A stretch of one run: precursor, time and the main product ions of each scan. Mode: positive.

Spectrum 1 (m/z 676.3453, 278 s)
86.0977 | 16 / 104.0579 | 5 / 120.0820 | 22 / 129.1025 | 3 / 134.0455 | 7 / 163.0384 | 10 / 165.0928 | 5 / 175.0733 | 3 / 183.1468 | 4 / 199.1830 | 5 / 225.1267 | 15 / 226.1254 | 4 / 237.1349 | 6 / 243.1354 | 6 / 281.1132 | 4 / 350.2186 | 4 / 493.2319 | 11 / 493.7299 | 5 / 494.2351 | 5 / 539.2847 | 3 / 573.3064 | 4 / 574.3173 | 4 / 622.6703 | 5 / 623.0080 | 3 / 632.0124 | 3 / 637.9933 | 4 / 638.3398 | 5 / 670.3447 | 5 / 670.6762 | 4 / 673.8508 | 3 / 674.3457 | 3 / 676.3445 | 100

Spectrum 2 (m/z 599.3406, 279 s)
70.0658 | 3 / 86.0982 | 9 / 120.0791 | 5 / 201.1227 | 4 / 225.1226 | 14 / 226.1279 | 5 / 237.1335 | 13 / 243.1322 | 4 / 255.1020 | 5 / 350.2241 | 4 / 413.2255 | 5 / 413.7196 | 3 / 421.7311 | 6 / 422.7353 | 4 / 476.2129 | 5 / 477.2277 | 3 / 589.3205 | 5 / 590.3344 | 5 / 591.3381 | 4 / 596.3550 | 5 / 597.3198 | 4 / 597.3629 | 8 / 599.3411 | 100

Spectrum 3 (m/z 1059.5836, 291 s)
86.0996 | 1 / 212.1374 | 1 / 225.1270 | 1 / 237.1355 | 1 / 243.1335 | 1 / 350.2218 | 2 / 497.2806 | 1 / 687.3448 | 2 / 688.3589 | 1 / 704.3663 | 1 / 705.3687 | 1 / 944.5514 | 1 / 1059.5840 | 100

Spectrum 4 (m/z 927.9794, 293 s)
86.0993 | 8 / 225.1285 | 7 / 243.1347 | 13 / 356.2127 | 2 / 741.8575 | 4 / 750.3751 | 4 / 750.8731 | 3 / 751.3683 | 2 / 773.9238 | 2 / 861.9777 | 3 / 862.4607 | 3 / 918.9739 | 3 / 919.4791 | 2 / 919.9783 | 2 / 927.9785 | 100

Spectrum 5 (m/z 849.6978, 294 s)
84.0840 | 4 / 91.0568 | 5 / 119.0492 | 3 / 129.1036 | 20 / 136.0767 | 100 / 137.0797 | 8 / 141.1015 | 4 / 169.0993 | 6 / 200.1392 | 10 / 217.1369 | 4 / 240.1337 | 3 / 245.1316 | 3 / 297.1088 | 17 / 297.1931 | 8 / 298.1143 | 6 / 299.1683 | 5 / 328.1714 | 4 / 339.2036 | 13 / 346.1821 | 3 / 368.2323 | 17 / 369.2371 | 5 / 423.2704 | 5 / 427.2374 | 4 / 430.2139 | 3 / 445.2431 | 3 / 458.2449 | 3 / 471.2779 | 3 / 499.2675 | 13 / 500.2755 | 6 / 502.2675 | 3 / 628.8674 | 5 / 685.4227 | 3 / 833.1404 | 6 / 833.4691 | 4

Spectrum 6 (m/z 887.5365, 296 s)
86.0972 | 3 / 212.1395 | 1 / 225.1280 | 2 / 237.1336 | 2 / 243.1328 | 3 / 350.2231 | 3 / 515.2953 | 6 / 516.2985 | 2 / 532.3205 | 2 / 609.3677 | 2 / 740.4770 | 2 / 887.5340 | 100

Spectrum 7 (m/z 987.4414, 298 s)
115.0389 | 2 / 145.0507 | 3 / 163.0585 | 4 / 164.0648 | 2 / 273.2230 | 4 / 274.2187 | 2 / 295.0999 | 2 / 329.2417 | 2 / 347.2674 | 2 / 348.2606 | 2 / 502.2022 | 3 / 985.4524 | 2 / 987.4402 | 100

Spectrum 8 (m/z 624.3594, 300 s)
393.9711 | 2 / 475.9930 | 3 / 477.9877 | 4 / 540.0053 | 10 / 558.0173 | 4 / 622.0283 | 100

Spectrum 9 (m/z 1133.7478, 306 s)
70.0683 | 7 / 86.0986 | 30 / 116.0713 | 100 / 117.0759 | 10 / 136.0759 | 45 / 143.1183 | 29 / 171.1133 | 11 / 187.1447 | 12 / 194.1172 | 15 / 229.1540 | 31 / 230.1385 | 15 / 244.0927 | 11 / 254.1526 | 7 / 272.1590 | 14 / 273.1127 | 6 / 1048.9390 | 7 / 1084.2236 | 6 / 1091.9827 | 8 / 1092.2194 | 6 / 1112.2133 | 8 / 1112.4874 | 10 / 1112.7383 | 11 / 1112.9926 | 10 / 1113.2468 | 12 / 1113.4810 | 9 / 1113.7368 | 9 / 1115.7325 | 9 / 1119.7365 | 12 / 1119.9894 | 15 / 1120.2373 | 31 / 1120.4888 | 29 / 1120.7355 | 21 / 1120.9812 | 18 / 1121.2339 | 11 / 1121.5051 | 9 / 1131.5931 | 20

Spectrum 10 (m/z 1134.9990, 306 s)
86.0987 | 39 / 101.0735 | 9 / 116.0719 | 100 / 117.0762 | 9 / 136.0772 | 71 / 143.1194 | 38 / 171.1129 | 16 / 187.1462 | 16 / 194.1184 | 33 / 196.1314 | 12 / 229.1546 | 54 / 230.1388 | 18 / 244.0957 | 12 / 272.1609 | 12 / 273.1210 | 9 / 1083.9702 | 10 / 1084.7220 | 9 / 1091.4766 | 17 / 1091.7136 | 11 / 1092.7155 | 9 / 1112.4700 | 13 / 1112.7362 | 21 / 1112.9889 | 25 / 1113.2468 | 15 / 1113.4854 | 20 / 1115.4860 | 9 / 1115.9872 | 9 / 1119.7321 | 15 / 1119.9948 | 48 / 1120.2362 | 55 / 1120.4926 | 45 / 1120.7404 | 37 / 1120.9900 | 19 / 1121.2412 | 12 / 1131.5909 | 30 / 1132.5940 | 27

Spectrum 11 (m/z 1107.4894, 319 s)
86.0990 | 56 / 101.0726 | 6 / 116.0723 | 100 / 136.0764 | 49 / 143.1193 | 69 / 171.1125 | 14 / 187.1431 | 25 / 188.1486 | 6 / 211.1781 | 10 / 215.1387 | 6 / 216.0968 | 7 / 217.0852 | 5 / 221.0869 | 8 / 227.1792 | 5 / 228.1357 | 5 / 229.1556 | 31 / 244.0917 | 9 / 247.1111 | 5 / 254.1532 | 6 / 272.1562 | 5 / 1021.9317 | 5 / 1038.9314 | 5 / 1050.9647 | 5 / 1078.2346 | 6 / 1078.4729 | 8 / 1078.9794 | 10 / 1079.4812 | 5 / 1095.4701 | 5 / 1102.7253 | 5 / 1102.9666 | 5 / 1103.2148 | 7 / 1103.4697 | 6 / 1103.7294 | 5 / 1103.9775 | 8 / 1104.2274 | 8 / 1107.4811 | 24

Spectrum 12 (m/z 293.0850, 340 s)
65.0402 | 4 / 109.0299 | 32 / 121.0413 | 28 / 156.9960 | 100 / 157.9979 | 5 / 158.9958 | 4 / 251.0383 | 21 / 293.0849 | 8

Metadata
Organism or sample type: Solanum lycopersicum
MS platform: maXis
Study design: Tomato samples from different sources (grocery store, farmer's market, home garden), product types (fresh, canned, sundried) and ripening days were profiled by untargeted LC-MS/MS for a food metabolomics class. The design allows comparison of storage time and product type.
Strain: tomato
Setting: Grocery Store
Method: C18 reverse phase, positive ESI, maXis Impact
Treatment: canned
Extract: ethanol-water (19:1)
Material: tomato fruit
Organic: no
Study: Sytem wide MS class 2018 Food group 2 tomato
